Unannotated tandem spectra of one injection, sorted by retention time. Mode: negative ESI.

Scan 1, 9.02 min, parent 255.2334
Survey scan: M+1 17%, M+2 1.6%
237.2274;12 255.2333;1000

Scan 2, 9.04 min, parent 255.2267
237.2206;1000

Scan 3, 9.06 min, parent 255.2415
255.2334;1000

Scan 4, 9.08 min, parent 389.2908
132.9948;1000

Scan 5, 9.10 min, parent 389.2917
323.2155;639 329.2899;1000

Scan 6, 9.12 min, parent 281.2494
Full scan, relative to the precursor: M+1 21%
281.2492;1000

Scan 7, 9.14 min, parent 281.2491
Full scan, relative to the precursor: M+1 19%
280.2358;21 281.2489;1000

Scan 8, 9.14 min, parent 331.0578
126.9052;691 313.2572;163 313.2861;120 329.2892;1000 331.0590;654

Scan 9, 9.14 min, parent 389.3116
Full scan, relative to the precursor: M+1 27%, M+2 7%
126.9056;1000 329.2939;678

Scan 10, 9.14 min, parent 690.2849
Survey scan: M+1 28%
126.9045;1000 255.2335;292 284.2600;484

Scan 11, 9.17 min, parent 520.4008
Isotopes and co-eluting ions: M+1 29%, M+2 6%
139.0748;285 460.3766;708 461.3817;656 473.3833;1000 474.3863;662

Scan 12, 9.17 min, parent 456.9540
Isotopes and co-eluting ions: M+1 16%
126.9051;394 301.0409;220 409.2623;165 456.9556;1000

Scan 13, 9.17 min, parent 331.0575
126.9055;864 314.2585;188 329.2899;1000 331.0577;526

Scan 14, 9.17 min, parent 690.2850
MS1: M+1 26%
126.9057;276 129.0161;108 281.2498;416 284.2606;1000

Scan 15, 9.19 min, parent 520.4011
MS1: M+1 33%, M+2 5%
112.9849;562 459.9677;331 460.3775;909 461.3850;868 473.3871;1000 474.3901;463 475.3804;430

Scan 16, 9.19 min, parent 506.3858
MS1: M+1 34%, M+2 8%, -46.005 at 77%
126.9065;1000

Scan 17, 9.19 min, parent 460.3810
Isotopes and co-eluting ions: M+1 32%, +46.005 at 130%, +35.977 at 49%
146.1924;298 460.3811;1000

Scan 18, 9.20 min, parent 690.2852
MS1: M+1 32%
126.9038;319 281.2523;968 282.2762;171 284.2614;1000 285.2654;296 629.1465;181

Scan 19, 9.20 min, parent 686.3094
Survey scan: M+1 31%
112.9875;259 126.9043;1000 626.5776;206 641.5787;206

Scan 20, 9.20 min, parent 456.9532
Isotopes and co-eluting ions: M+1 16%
126.9047;261 410.2680;376 456.9531;1000

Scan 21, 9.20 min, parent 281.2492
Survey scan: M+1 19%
281.2493;1000

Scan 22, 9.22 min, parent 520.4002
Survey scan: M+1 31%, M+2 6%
126.9040;365 281.2531;270 460.3834;460 473.3917;1000 474.3913;533

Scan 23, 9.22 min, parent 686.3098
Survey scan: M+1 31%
126.9049;1000

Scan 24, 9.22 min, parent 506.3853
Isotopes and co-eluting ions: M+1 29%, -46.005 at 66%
138.0553;1000

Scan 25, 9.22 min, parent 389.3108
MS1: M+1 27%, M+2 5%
329.2946;1000

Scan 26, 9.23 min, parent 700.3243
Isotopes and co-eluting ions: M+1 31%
126.9054;1000 293.1708;97 312.2915;515 313.2939;211 517.2930;146 641.5768;311 642.5646;184

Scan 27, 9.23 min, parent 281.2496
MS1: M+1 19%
281.2498;1000

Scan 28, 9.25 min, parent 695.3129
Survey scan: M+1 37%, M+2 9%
126.9055;159 695.3121;1000

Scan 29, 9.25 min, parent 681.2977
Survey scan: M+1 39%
126.9053;1000 681.2929;667

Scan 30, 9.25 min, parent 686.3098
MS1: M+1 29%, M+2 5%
126.9045;1000 281.2427;165 312.2958;256 476.2726;274 641.5640;308 641.5853;158 642.5685;188

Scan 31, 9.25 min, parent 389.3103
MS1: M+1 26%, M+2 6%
329.2932;1000

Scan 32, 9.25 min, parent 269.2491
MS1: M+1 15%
269.2498;1000

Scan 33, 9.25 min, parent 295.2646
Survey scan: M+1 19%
221.1474;243 295.2667;1000

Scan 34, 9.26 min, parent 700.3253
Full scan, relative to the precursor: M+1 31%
116.9262;122 126.9058;1000 269.2168;141 312.2926;605 313.2942;364 456.2758;113 476.2746;370 496.2838;287 516.2935;113 641.5756;364 642.5815;168

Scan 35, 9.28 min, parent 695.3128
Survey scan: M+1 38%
126.9046;198 253.2194;63 695.3146;1000

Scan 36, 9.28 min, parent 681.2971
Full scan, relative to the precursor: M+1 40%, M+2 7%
126.9055;989 681.2946;1000

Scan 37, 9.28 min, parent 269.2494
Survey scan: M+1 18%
269.2508;1000

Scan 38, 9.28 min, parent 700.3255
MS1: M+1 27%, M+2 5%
126.9055;494 312.2917;1000 313.2971;207 456.2747;174 476.2783;177 496.2832;157 517.2890;110 537.1259;105 540.2748;202 641.5733;370 642.5750;110

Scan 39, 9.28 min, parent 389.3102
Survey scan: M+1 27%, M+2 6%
126.9038;1000 311.3034;860 329.2865;884

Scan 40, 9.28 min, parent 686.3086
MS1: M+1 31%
126.9056;1000 312.2855;434 312.2928;762 641.5771;336 642.5754;426

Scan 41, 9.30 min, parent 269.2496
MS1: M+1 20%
269.2488;1000

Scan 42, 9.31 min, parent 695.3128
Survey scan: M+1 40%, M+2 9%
126.9046;521 221.1125;174 695.3132;1000

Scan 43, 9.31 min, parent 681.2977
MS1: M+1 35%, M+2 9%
126.9055;1000 681.2980;458

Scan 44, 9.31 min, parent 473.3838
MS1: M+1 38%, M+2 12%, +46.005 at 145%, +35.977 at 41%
387.2762;237 457.3560;172 473.3879;1000

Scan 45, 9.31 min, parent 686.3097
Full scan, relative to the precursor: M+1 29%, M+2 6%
126.9051;1000 186.8605;129 312.2788;169 312.2948;219 476.2738;157 641.5604;201 641.5787;185

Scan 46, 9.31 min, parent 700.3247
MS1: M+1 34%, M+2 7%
126.9056;658 264.9900;83 293.1693;67 305.0041;73 312.2914;1000 313.2968;138 456.2699;118 476.2766;108 496.2838;223 497.2834;63 580.2820;70 641.5759;282 642.5737;160

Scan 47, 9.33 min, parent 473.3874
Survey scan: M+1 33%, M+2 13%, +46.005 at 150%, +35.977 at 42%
101.0592;137 387.2730;182 457.3529;137 473.3884;1000

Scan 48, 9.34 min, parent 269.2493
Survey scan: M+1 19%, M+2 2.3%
269.2489;1000

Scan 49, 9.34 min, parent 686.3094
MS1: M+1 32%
126.9054;1000 281.2502;166 312.2923;360 313.2959;147 641.5683;334 663.2821;151

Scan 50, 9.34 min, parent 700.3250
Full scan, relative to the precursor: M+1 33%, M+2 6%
126.9052;559 312.2918;1000 313.2812;55 313.2934;143 426.2745;117 456.2670;128 476.2769;103 496.2833;170 516.2907;128 641.5770;317 642.5672;93 680.4249;96

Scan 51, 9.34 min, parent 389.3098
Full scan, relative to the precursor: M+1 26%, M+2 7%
329.2929;1000

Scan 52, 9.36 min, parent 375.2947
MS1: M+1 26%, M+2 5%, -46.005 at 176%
126.9042;1000

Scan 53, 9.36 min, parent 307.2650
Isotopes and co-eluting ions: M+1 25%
307.2650;1000

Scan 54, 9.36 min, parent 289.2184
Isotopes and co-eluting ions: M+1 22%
247.2093;618 289.2172;1000

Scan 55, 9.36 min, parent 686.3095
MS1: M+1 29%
126.9049;1000 312.2907;660 391.0221;211 641.5715;454 642.5637;368

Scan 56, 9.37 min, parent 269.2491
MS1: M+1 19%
269.2495;1000

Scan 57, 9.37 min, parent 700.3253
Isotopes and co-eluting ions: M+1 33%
126.9043;447 227.1973;55 304.9992;55 312.2669;62 312.2921;1000 313.2947;300 426.2734;64 456.2652;90 476.2759;249 477.2807;201 496.2843;122 516.2928;109 540.2687;82 641.5746;241 642.5743;72

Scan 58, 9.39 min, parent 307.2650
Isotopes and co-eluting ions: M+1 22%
220.0892;293 307.2627;1000

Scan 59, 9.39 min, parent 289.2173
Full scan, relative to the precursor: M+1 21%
247.2061;756 248.1999;256 289.2174;1000

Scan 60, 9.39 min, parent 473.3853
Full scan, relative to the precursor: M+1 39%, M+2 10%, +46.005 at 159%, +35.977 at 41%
387.2747;228 473.3842;1000

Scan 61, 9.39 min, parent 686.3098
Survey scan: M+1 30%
126.9046;670 312.2919;1000 641.5740;408

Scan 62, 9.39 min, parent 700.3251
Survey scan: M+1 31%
126.9055;207 312.2925;1000 313.2949;191 314.2984;35 436.2648;45 456.2697;114 457.2788;68 476.2740;54 496.2815;122 516.2866;89 641.2875;39 641.5723;117 642.5646;77

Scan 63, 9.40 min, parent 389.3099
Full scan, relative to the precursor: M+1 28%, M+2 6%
329.2903;1000

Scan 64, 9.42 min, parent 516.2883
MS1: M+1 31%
126.9059;1000 476.2780;104

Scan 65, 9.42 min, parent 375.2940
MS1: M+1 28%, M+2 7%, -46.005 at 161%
281.2520;1000

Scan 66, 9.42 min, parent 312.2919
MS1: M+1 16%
126.9043;1000

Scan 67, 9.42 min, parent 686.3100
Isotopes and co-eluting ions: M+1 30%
126.9040;390 312.2945;1000 313.3006;267 457.2739;288 496.2778;548 516.2925;253 641.5576;397 641.5753;678

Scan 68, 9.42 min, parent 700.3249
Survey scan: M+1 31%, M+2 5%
126.9041;189 264.9886;129 284.9996;60 302.9719;62 305.0068;161 311.9398;66 312.2919;1000 313.2905;216 314.3006;60 436.2638;88 456.2685;292 476.2771;312 496.2802;204 497.2819;107 516.2898;193 517.2906;89 641.5712;319 642.5790;120

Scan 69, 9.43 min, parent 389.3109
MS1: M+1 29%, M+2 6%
329.2809;1000

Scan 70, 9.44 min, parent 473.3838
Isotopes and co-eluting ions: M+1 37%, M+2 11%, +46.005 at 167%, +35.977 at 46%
473.3873;1000

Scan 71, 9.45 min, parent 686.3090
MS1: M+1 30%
126.9076;862 312.2923;1000 313.2960;350 391.0287;202 456.2658;256 476.2788;241 496.2759;305 540.2725;256 641.5681;355

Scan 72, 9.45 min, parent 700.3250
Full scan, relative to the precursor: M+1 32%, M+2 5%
126.9058;114 264.9935;42 305.0023;42 312.2912;1000 313.2986;110 314.2958;53 436.2669;44 456.2717;58 476.2771;131 496.2834;59 497.2854;45 516.2911;125 540.2739;46 641.5732;70 642.5793;59

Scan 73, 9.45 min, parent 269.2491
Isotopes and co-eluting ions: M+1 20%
223.4400;42 269.2492;1000

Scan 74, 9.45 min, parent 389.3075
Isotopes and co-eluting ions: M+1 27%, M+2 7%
329.2896;1000

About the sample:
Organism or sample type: Asparagopsis taxiformis
Acquired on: Bruker timsTOF
Preparation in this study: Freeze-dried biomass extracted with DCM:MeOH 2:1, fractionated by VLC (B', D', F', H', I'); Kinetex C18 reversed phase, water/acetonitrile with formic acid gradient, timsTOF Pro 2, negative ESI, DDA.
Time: Winter
Material: gametophyte thalli
Sampling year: 2023
Sample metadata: month: 2; chromatography: Reversed phase; Phenomenex Kinetex C18 (50 x 2.1mm,1.7um)
Study: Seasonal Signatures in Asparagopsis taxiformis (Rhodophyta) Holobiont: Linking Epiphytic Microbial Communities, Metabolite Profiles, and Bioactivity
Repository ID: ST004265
